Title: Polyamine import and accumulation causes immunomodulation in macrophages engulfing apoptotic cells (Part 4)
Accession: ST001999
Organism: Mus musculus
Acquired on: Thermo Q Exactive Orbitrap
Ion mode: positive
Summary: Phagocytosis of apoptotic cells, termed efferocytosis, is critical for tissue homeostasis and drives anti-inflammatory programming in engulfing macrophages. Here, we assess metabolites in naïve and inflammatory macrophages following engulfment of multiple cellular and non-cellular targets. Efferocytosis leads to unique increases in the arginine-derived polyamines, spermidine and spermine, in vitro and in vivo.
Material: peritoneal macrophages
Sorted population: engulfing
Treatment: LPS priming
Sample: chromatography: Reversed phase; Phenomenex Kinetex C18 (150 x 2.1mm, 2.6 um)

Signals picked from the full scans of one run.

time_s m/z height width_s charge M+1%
251 167.106 1.1e5 1 - -
251 489.967 1.1e5 4 - -
251 222.112 1.1e5 5 - -
251 313.945 8.8e4 3 - -
251 274.900 2.1e5 21 - -
251 213.147 1.1e5 6 - -
251 191.001 8.5e4 3 - -
252 126.091 1.1e5 7 - -
252 90.507 5.6e5 12 - -
252 126.955 1.3e5 26 - -
252 317.899 1.3e5 10 - -
252 481.724 1.2e5 3 - -
252 210.196 1.2e5 9 - -
252 184.485 1.1e5 3 - -
252 126.066 1.1e5 3 - -
252 125.096 1.0e5 4 - -
253 110.017 8.2e5 9 - -
253 169.997 4.0e5 17 - -
253 316.914 3.2e5 24 - -
253 183.982 2.2e5 14 - -
253 156.976 2.0e5 11 - -
253 172.996 2.0e5 4 - -
253 117.935 1.6e5 27 - -
253 164.979 1.2e5 4 - -
253 134.117 1.1e5 1 - -
253 68.994 7.9e5 14 - -
253 83.064 4.8e5 9 - -
253 290.912 3.5e5 24 - -
253 224.996 3.1e5 15 - -
253 449.813 2.3e5 11 - -
253 170.980 2.0e5 7 - -
253 184.181 1.7e5 25 - -
253 318.906 1.4e5 12 - -
253 170.469 1.3e5 4 - -
253 98.097 1.1e5 4 - -
253 318.791 1.0e5 6 - -
253 155.081 1.0e5 5 - -
253 143.981 9.4e4 2 - -
253 182.977 6.0e5 9 - -
253 184.961 2.0e5 26 - -
253 326.872 1.5e5 19 - -
253 141.952 1.3e5 6 - -
253 268.989 1.0e5 6 - -
254 90.009 5.2e5 3 - -
254 187.959 1.5e5 9 - -
254 176.952 9.8e4 4 - -
254 140.082 1.2e5 3 - -
254 172.996 1.4e5 2 - -
254 126.077 1.0e5 6 - -
255 189.959 2.2e5 16 - -
255 395.794 1.2e5 8 - -
255 167.042 1.2e5 3 - -
255 116.036 1.2e5 5 - -
255 110.060 9.4e4 2 - -
255 230.889 8.7e4 5 - -
255 123.081 8.3e4 2 - -
255 216.123 7.9e4 2 - -
256 127.023 1.2e5 4 - -
256 143.981 1.1e5 7 - -
256 126.091 1.0e5 3 - -
256 113.959 2.1e5 9 - -
256 132.048 8.7e4 4 - -
257 141.952 1.5e5 3 - -
257 172.996 1.4e5 9 - -
257 115.519 1.2e5 6 - -
257 123.092 1.0e5 5 - -
257 156.966 5.7e5 35 - -
257 173.000 3.1e5 23 - -
257 333.929 2.6e5 29 - -
257 113.007 1.8e5 20 - -
257 314.849 1.4e5 22 - -
257 151.097 1.3e5 3 - -
257 318.791 1.2e5 7 - -
257 210.488 1.2e5 4 - -
257 182.977 5.5e5 10 - -
257 113.960 2.2e5 9 - -
257 363.788 1.6e5 17 - -
258 154.984 4.1e5 8 - -
258 277.964 1.1e5 9 - -
258 391.283 1.1e5 5 - -
258 250.146 1.0e5 9 - -
258 112.040 1.0e5 2 - -
258 193.973 9.9e4 3 - -
258 110.017 6.6e5 7 - -
258 110.017 6.0e5 10 - -
258 90.009 4.2e5 2 - -
258 139.123 2.5e5 31 - -
258 259.893 1.7e5 19 - -
258 169.990 1.3e5 29 - -
258 154.985 3.4e5 8 - -
258 125.972 1.3e5 14 - -
258 176.953 7.6e4 3 - -
259 295.870 1.5e5 22 - -
259 124.039 1.5e5 20 - -
259 201.972 1.0e5 13 - -
259 90.009 3.8e5 2 - -
259 141.952 1.4e5 4 - -
259 142.122 9.7e4 2 - -
259 112.520 2.6e5 2 - -
259 336.801 1.4e5 15 - -
